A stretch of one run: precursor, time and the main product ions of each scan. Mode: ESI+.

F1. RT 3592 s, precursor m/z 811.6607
- Large: 184.0315	793.6223	752.5151	751.5334
- Small: 670.5852	628.5240

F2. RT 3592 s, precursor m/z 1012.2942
- Large: 503.1273	429.0185	963.2930	355.1397	281.0737	962.6271	977.2721	341.0781	371.0997	445.1534

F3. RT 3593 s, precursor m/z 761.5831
- Large: 184.0256	620.6832	185.0433
- Small: 294.2643	743.6704	619.6707

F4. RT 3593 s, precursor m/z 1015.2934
- Large: 966.0900	431.1421	504.1604	429.0706	505.2711	432.1376	503.1812	341.0536	355.1575	357.1169

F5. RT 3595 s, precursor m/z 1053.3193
- Large: 1035.0031	745.6002	814.7169	771.6426	1035.8118	1006.6527	796.6035	747.3895	913.0269	697.8196

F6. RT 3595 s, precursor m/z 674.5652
- Large: 657.5251	353.2603	639.5424	327.2275	387.2631
- Small: 313.2514	658.2280	361.2432	656.6332	287.1823

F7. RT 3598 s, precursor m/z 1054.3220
- Large: 433.2603	1037.6627	645.4184	733.1969	505.2455	602.9918	814.9429	599.4575	995.7898	1038.3043

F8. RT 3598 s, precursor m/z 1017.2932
- Large: 968.2013	431.1578	982.1995	506.0750	967.3938	358.0575	957.3982	505.1114	432.1218	504.0246

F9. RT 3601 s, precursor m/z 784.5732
- Large: 643.6097	725.5667	184.0435	604.6389	642.6366	394.3074	393.3206	395.3090	601.5549	392.3052

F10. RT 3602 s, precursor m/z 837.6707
- Large: 778.5468	184.0194	654.5516
- Small: 819.6594	652.6421	777.5029	779.4115	696.6433	651.5990

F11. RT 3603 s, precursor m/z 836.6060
- Large: 777.5941	653.5816	776.9155
- Small: 651.5605	183.9879	695.6193

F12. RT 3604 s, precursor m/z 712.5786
- Large: 695.5239	439.3378	467.3832	389.2606	339.2625	677.5425	523.5190
- Small: 593.1951	391.3310	393.4102

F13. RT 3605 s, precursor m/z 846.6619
- Large: 661.6211	705.6195	788.7072	803.6255	183.9915	787.6093	828.6945
- Small: 663.6274	804.6483	723.5935

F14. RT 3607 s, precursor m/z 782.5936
- Large: 184.0720	390.3056	391.3086	389.3023	393.2930
- Small: 641.5845	392.2902	394.2959	264.2672	295.3167

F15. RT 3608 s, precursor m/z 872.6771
- Large: 687.6257	731.5813	814.6589	184.0644	854.6807
- Small: 813.6785	686.8964	812.6166	829.5167	210.1346

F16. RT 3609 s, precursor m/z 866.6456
- Large: 183.9938	681.5894	184.9884
- Small: 185.9522	807.6125	848.6196	261.9658	580.4883

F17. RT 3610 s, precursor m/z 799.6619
- Large: 184.0054	658.5670	781.6035
- Small: 657.7100

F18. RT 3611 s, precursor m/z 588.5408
- Large: 570.5524	262.2061	553.5347	571.5787	314.2394	315.3157	313.2755	558.6436
- Small: 280.2593	263.1383

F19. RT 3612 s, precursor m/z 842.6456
- Large: 184.0275	184.9787	657.6056	185.9737
- Small: 783.6051	799.5909	824.7698

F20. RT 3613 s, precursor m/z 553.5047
- Large: 239.1616	240.1739	241.1642	222.1724	123.0208	221.1788	137.0499
- Small: 124.1314	138.0800	125.0795

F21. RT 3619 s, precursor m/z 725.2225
- Large: 364.2102	365.2381	707.5685	362.1994	361.3325	666.6682	601.5950	665.5748
- Small: 706.5507	578.7041

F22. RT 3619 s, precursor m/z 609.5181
- Large: 293.1965	311.2875	281.3054	355.0679	367.3030	353.2665	225.1837	369.3182	269.1487
- Small: 169.2039

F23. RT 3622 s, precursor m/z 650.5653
- Large: 650.5620	633.5545	615.5551	353.3440	337.2159	632.8600
- Small: 339.3022	351.3335	363.3451	634.2627

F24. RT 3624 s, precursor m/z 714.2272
- Large: 294.2681	295.2895	697.4257	696.1279	325.0333	573.4280	399.1530	655.4108	594.9354	428.9078

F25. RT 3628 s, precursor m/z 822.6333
- Large: 681.5610	184.0270	763.5620
- Small: 582.4274	762.5709	764.5856	779.6385	682.4592

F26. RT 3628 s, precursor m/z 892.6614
- Large: 183.9968	707.6349	185.0268	288.0980
- Small: 186.0828	810.7594	605.6255	528.4339	583.5775	874.7955

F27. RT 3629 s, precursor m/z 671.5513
- Large: 653.6017	339.2718	315.2381	389.2936	342.3049	297.2247	579.5375
- Small: 341.2970	312.2570	343.3644

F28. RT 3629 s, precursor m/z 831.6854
- Large: 183.9791	813.5930	447.3903	446.2873
- Small: 772.5273	669.7188	465.3103	386.2466	385.3140

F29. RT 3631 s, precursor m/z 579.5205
- Large: 579.5150	266.2062	265.2063	267.2242	240.1731	239.1674
- Small: 314.3264	322.3087	248.2842	315.2748

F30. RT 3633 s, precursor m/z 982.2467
- Large: 445.1371	355.0616	371.0456	281.0108	429.0757	340.9793	266.9547	519.2339	324.9568	503.1547

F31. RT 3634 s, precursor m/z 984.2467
- Large: 355.1652	371.1425	373.0864	445.0982	447.2099	356.1301	446.1589	372.1171	429.1401	357.0590

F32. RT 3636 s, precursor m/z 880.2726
- Large: 237.0776	238.0783	239.0742	184.0719
- Small: 311.0956	163.0593	223.0620	313.0931

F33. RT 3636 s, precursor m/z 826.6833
- Large: 685.6066	183.9724	184.9357	808.7379	684.6151
- Small: 683.6184	767.5552	185.9633	657.6169	686.5095

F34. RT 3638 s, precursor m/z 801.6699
- Large: 184.0201	783.7423	184.9811
- Small: 185.9766

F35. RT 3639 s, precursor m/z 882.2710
- Large: 237.0777	239.0742	238.0783	184.0721	240.0752
- Small: 223.0622	163.0593	224.0613	225.0577	241.0714

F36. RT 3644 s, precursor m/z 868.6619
- Large: 184.0282	185.0189	683.6117	186.0364	792.7671
- Small: 237.1049	809.6510	810.8409	630.6692

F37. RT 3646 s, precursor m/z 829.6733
- Large: 183.9910	770.6250	811.6969	465.3919	705.5928
- Small: 786.6558	646.6499	184.9596	607.3335	464.3497

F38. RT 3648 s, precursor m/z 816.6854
- Large: 184.0720	185.0756	186.0762
- Small: 124.9991

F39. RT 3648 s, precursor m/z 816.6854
- Large: 184.0051	184.9890	798.7255	186.0082
- Small: 797.8193	187.1160

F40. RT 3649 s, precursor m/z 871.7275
- Large: 686.6567	813.6528	812.6948	184.0197	853.6976	854.7166	732.0214	829.7341
- Small: 688.5653	689.3700

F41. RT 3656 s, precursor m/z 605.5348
- Large: 587.6132	265.2108	266.2214	264.2270	531.5063	267.2044	340.2614	341.2877	288.2182	322.2100

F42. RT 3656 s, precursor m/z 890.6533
- Large: 184.0268	831.5912	830.6984
- Small: 705.6700	706.6672	604.5659	707.7323	526.3862	586.5310	872.6935

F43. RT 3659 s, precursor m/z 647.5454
- Large: 629.5632	288.1929	342.3081	287.2008	289.1829	343.2692	341.2886	270.1877	269.1980	363.2848

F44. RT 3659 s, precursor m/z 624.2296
- Large: 221.0828	225.0413	239.0934	149.0439	295.1014	299.0598	281.0491	167.0545	369.1196
- Small: 355.0686

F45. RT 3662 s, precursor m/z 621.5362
- Large: 603.5097	339.2442	529.5005	547.5044	265.1968
- Small: 283.2018	247.1673	604.1711	511.5000	321.2473

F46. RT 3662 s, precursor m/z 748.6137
- Large: 184.0194	607.5886	364.2336
- Small: 426.4929	385.2444	185.0237	730.5756

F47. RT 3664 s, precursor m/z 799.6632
- Large: 183.9858	782.6442	184.9966
- Small: 659.6241	741.6425	631.6288	617.6145

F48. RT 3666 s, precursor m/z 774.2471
- Large: 184.0194	237.0421	633.6003	755.4323
- Small: 371.0278	355.0776	311.1589	429.1460	632.7178	185.0205

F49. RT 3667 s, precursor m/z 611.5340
- Large: 295.2080	369.2668	281.2021	356.0648	355.0752	313.2388	371.2701	225.2252	263.2930	351.3014

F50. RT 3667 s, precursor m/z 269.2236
- Large: 199.1211	171.0839	185.0773	213.1474	201.1365	227.1517	187.0865	157.0358	251.1982	241.2013

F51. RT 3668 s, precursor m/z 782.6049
- Large: 641.5823	390.2619	184.0147	393.3180	764.6095	364.2423	421.3022
- Small: 420.3186	723.5244	422.3282

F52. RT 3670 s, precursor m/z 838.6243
- Large: 779.6194	183.9960	778.6221	653.6524
- Small: 655.6296	697.6373	820.6760	777.6602	654.7162	780.6302

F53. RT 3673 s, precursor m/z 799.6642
- Large: 184.0313	781.6797	658.5984
- Small: 739.5107	630.6189	185.1435	769.7982

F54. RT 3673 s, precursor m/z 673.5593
- Large: 655.5865	342.2843	314.2307	388.2473	341.2570	343.2613	389.2365	313.2007	315.2220	387.2458

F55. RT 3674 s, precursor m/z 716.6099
- Large: 699.5531	575.5062	183.9438	681.6599	698.3950
- Small: 378.2477	565.1582	417.1963	340.2494	653.3947

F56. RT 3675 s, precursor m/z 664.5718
- Large: 647.5706	629.5812	342.2959	343.3316	608.4404	341.2870
- Small: 646.7154	365.2692	339.3187	288.2449

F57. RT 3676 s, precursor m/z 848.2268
- Large: 236.9990	788.5861	355.0418	311.0333	371.0548	707.6165	445.1031	429.0724
- Small: 183.9991	207.0004

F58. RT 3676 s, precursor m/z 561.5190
- Large: 281.1734	263.1906	245.1796	319.2169	225.1519	321.2254	543.4371	305.1819	141.0497	169.1516

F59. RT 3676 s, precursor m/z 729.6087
- Large: 712.5969	670.4905	409.2962	410.2920	711.5448	407.3992	408.3302	184.0040	391.2279	390.3042

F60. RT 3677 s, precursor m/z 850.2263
- Large: 237.0775	184.0719	238.0781	239.0741
- Small: 311.0961	223.0629	355.0666	357.0634

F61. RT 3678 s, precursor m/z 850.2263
- Large: 237.0182	709.6276	238.0175	239.0936	311.1407	184.0147
- Small: 370.9717	445.2545	708.6942	357.1334

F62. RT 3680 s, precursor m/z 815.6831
- Large: 184.0014	797.7064	185.0742
- Small: 185.9945	796.7769

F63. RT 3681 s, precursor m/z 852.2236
- Large: 237.0776	239.0741	184.0718	238.0781	240.0754
- Small: 241.0704	311.0948	223.0628	313.0926	357.0656

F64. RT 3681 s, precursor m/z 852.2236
- Large: 237.0172	239.0261	238.0292	710.7084	792.6692	184.1187	711.7233	793.6978	240.0801	313.1459

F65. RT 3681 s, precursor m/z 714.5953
- Large: 697.5768	679.5815	367.2969
- Small: 387.2514	339.2449	415.2918	313.2593

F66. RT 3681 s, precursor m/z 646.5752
- Large: 628.6006	288.2183	287.2134	342.3544	341.2914
- Small: 629.6046	362.2682	269.2216	270.1537	361.2646

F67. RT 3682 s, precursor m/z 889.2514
- Large: 829.5642	830.5670	705.6637
- Small: 706.5677	184.0732	871.7233	870.8384

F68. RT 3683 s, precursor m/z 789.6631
- Large: 183.9848	184.9651	771.7087
- Small: 185.9915

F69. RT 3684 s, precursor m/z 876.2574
- Large: 734.6068	735.6199	733.8064
- Small: 799.2611	184.0330	236.9760	666.9979	816.6318

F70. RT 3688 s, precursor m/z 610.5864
- Large: 262.1819	264.2064	593.5624
- Small: 355.0045	366.3158	262.8838	362.2849

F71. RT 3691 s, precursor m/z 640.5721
- Large: 605.5872	342.3419	623.5607	343.3210	341.2951	338.3757	339.2717	337.3293	549.5193
- Small: 622.5748

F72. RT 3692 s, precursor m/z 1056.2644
- Large: 371.0084	445.1246	355.0640	340.9338	429.0227	280.9708	266.9535	519.1506	250.9502	503.1792

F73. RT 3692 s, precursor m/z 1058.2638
- Large: 355.0483	429.1793	371.1129	357.0565	445.2405	341.0616	356.1921	519.1355	372.1294	431.1296

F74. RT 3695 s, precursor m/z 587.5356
- Large: 307.2655	569.6163	529.4823	289.2481	305.2603	531.4492	319.2228	495.5218	321.3405	419.3342

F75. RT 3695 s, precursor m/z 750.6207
- Large: 184.0720	626.5797	185.0755
- Small: 186.0763	146.9807

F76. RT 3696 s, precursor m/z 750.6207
- Large: 626.6138	184.0213	364.2463	185.0212	390.3229	387.2700
- Small: 732.5448	609.6884	186.0246	627.2773

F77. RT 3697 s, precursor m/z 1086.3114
- Large: 1038.1157	355.0593	503.0512	429.0862	356.1189	1052.1851	578.1187	504.1526	430.1278	341.0397

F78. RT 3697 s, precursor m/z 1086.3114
- Large: 354.9975	1037.3219	429.1104	503.0539	1036.5876	370.9889	280.9702	577.1040	445.1792	1051.3639

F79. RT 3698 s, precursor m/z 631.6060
- Large: 613.6150	612.6379	263.2086	264.2087	262.1811	265.2001	601.6211
- Small: 413.3124	266.2824	414.3298

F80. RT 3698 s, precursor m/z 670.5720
- Large: 670.5680
- Small: 221.0138	652.6270	206.9394	280.9902	634.7068	295.0220	355.1281	429.1093	503.1786

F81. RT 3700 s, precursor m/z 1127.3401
- Large: 498.4110	499.3715	1068.6593	1081.9357	1084.9545	813.8911	1109.9391	606.8154
- Small: 942.3029	767.7269

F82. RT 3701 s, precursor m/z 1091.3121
- Large: 1042.3094	1056.0791	356.0818	1041.5446	357.1121	505.1526	358.1109	431.0183	432.1405	355.0476

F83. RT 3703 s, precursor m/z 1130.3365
- Large: 820.2670	807.3875	820.9851	500.3174	1071.5106	1113.3856	499.4591	967.0646	1102.3252	1111.8202

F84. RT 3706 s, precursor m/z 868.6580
- Large: 183.9616	185.0026	683.6038
- Small: 186.0017	809.6367	727.5292	850.4890	808.6968

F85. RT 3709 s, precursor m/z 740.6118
- Large: 723.5647	599.4728	705.5789	393.2911
- Small: 467.3288	387.2526	681.5286	365.2627	724.4767	441.2697

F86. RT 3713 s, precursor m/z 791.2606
- Large: 184.0100	237.0060	185.0112	238.0154	185.9832	239.0300	606.6005	772.7798
- Small: 311.0440	312.0525

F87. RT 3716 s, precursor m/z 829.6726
- Large: 183.9835	688.6371	811.6881	770.6194	731.6263	465.3174	687.5531
- Small: 705.6017	686.6654	185.0323

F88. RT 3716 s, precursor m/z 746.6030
- Large: 184.0030	605.5542	505.0773	280.9907	282.9774	431.1599	282.0321	504.1402	503.0922	430.0827

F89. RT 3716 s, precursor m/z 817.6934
- Large: 184.0721	185.0755	186.0763
- Small: 124.9991	187.0799

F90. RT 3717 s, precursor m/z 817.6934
- Large: 184.0012	184.9939	185.9968	799.7347
- Small: 798.8320	758.5647	186.9845	727.5050

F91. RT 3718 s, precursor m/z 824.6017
- Large: 184.0719	397.3646	683.5925
- Small: 124.9990	203.1778

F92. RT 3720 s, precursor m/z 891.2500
- Large: 184.0168	831.6401	832.6824	184.9624
- Small: 873.7181	830.7241	809.7394	604.4895	261.9758	847.5818

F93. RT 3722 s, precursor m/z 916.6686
- Large: 857.6949	856.5917	184.0665	898.7133	733.8044	731.6621	606.5430	550.4181	732.6675	899.7870

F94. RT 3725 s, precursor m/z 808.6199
- Large: 392.2313	417.3269	790.5547	667.6133
- Small: 390.2722	749.5295	184.0125	392.8957	294.2912	419.3439

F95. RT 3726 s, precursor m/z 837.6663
- Large: 654.6074	778.6000	184.0720	837.6713	146.9807	653.5976
- Small: 777.5924	652.5901	185.0759	632.6266

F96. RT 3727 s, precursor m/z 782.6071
- Large: 184.0721	391.3181	264.2668
- Small: 265.2702	392.2897	363.2872	419.3492	599.4982

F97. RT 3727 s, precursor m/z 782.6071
- Large: 392.2830	391.2942	641.5869	601.6265	184.0106	764.6234	420.3206	602.6168	723.4932	364.2323

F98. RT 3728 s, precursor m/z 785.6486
- Large: 644.6080	183.9782	726.4779	767.7106
- Small: 185.0736	643.6616	393.3607	645.4733	727.4580	392.4454

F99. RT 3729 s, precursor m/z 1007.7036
- Large: 989.8264	824.7639	753.8019	707.6959	947.7867	557.3322	545.3861	702.5043	723.5549	946.0690

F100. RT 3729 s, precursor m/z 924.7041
- Large: 866.7383	906.7219	739.7296	237.0539	907.7422	865.7722	783.6373	519.2325	889.5557	881.6823

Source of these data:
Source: Mus musculus
Method: LC-MS/MS lipidomics, HSS T3 column, Velos Orbitrap, positive mode
Material: lung
Strain: C57BL/6J
Dataset: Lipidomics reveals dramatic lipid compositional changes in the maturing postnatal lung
